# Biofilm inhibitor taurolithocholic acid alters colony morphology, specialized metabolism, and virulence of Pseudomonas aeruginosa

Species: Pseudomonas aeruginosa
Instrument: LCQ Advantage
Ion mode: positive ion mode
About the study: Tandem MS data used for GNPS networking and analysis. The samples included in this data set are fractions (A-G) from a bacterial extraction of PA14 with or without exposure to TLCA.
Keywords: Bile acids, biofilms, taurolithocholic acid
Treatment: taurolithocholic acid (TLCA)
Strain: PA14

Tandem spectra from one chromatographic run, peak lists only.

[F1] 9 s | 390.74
299.17:8%|278.84:13%|278.10:56%|260.98:13%|260.06:5%|259.43:16%|167.51:17%|166.80:73%|148.99:100%

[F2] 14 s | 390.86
278.83:80%|260.58:8%|259.64:12%|166.44:21%|148.98:100%|147.89:23%

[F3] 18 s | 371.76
355.82:32%|354.82:100%|240.82:4%|128.68:10%

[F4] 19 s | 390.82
278.69:34%|260.57:16%|166.67:55%|149.03:100%

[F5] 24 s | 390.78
278.63:42%|260.48:25%|166.72:61%|148.86:100%|112.68:5%

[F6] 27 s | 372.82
356.89:75%|355.75:100%|284.41:25%|258.82:4%

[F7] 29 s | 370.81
354.79:100%|284.49:19%|267.27:5%|146.73:12%|128.53:5%

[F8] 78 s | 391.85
279.40:5%|278.53:44%|260.10:15%|166.62:25%|165.57:15%|148.97:100%

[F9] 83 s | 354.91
284.67:100%|268.99:18%|266.90:18%|138.35:10%

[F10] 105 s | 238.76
210.03:16%|197.15:18%|162.87:100%|121.10:50%|78.83:5%

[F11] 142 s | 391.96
278.75:61%|260.44:22%|259.56:6%|166.76:52%|149.01:100%

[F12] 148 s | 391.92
278.74:63%|277.94:4%|260.68:8%|260.00:7%|166.76:49%|148.99:100%

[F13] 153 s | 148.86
134.63:47%|130.75:25%|130.01:14%|116.59:100%|115.50:18%|104.69:8%|101.63:5%

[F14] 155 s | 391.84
278.74:64%|260.46:15%|166.77:48%|148.97:100%|112.66:4%

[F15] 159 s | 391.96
278.74:58%|260.55:12%|259.79:4%|166.74:51%|150.18:4%|149.00:100%

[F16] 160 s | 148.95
136.64:7%|134.51:32%|130.02:7%|116.71:100%|108.26:4%|101.77:5%|87.95:4%

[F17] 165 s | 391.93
278.76:60%|260.61:11%|166.78:42%|148.99:100%|112.59:4%

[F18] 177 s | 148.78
134.58:40%|130.75:9%|129.82:18%|119.82:5%|116.62:100%

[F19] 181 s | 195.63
181.70:12%|180.88:11%|163.69:100%|162.81:14%|134.97:4%

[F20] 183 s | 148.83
148.57:9%|134.87:16%|134.09:22%|132.97:9%|130.67:7%|129.82:12%|120.81:5%|116.58:100%|112.97:6%|106.84:10%|104.74:11%|102.75:6%|101.76:17%|89.99:5%

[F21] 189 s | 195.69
195.55:7%|181.19:29%|178.67:6%|163.69:100%|162.57:12%

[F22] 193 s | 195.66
181.64:15%|179.77:7%|176.99:5%|163.75:100%|162.77:11%|88.67:11%

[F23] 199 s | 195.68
181.58:34%|180.93:31%|179.91:7%|163.62:100%|162.80:43%|121.58:7%|88.69:5%

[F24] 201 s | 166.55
166.65:5%|152.65:100%|151.31:97%|149.04:59%|134.56:80%|133.62:82%|122.76:14%|119.94:33%|105.83:20%|105.04:74%|92.83:39%|83.88:8%|80.75:34%|75.03:10%

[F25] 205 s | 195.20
192.74:13%|180.60:29%|168.07:16%|162.80:100%|159.69:13%|150.87:6%|132.87:9%

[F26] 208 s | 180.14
172.88:16%|165.49:13%|162.62:100%|151.01:5%|149.46:8%|147.91:4%|134.97:38%|132.99:9%|122.87:7%|85.60:11%

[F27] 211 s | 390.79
278.71:39%|260.42:8%|166.72:52%|148.96:100%

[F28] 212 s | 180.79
166.17:29%|165.45:5%|163.74:7%|162.80:100%|149.45:9%|148.51:24%|147.12:5%|122.91:6%|120.23:12%|105.95:9%|104.88:17%

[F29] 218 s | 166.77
167.00:5%|152.57:100%|148.84:79%|138.69:7%|136.69:7%|134.66:64%|133.82:35%|125.24:9%|119.99:23%|109.20:8%|106.86:5%|104.76:37%|80.76:5%

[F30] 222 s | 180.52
165.26:7%|162.79:100%|148.94:14%|147.96:23%|133.04:5%|124.49:7%|122.56:33%|105.00:12%
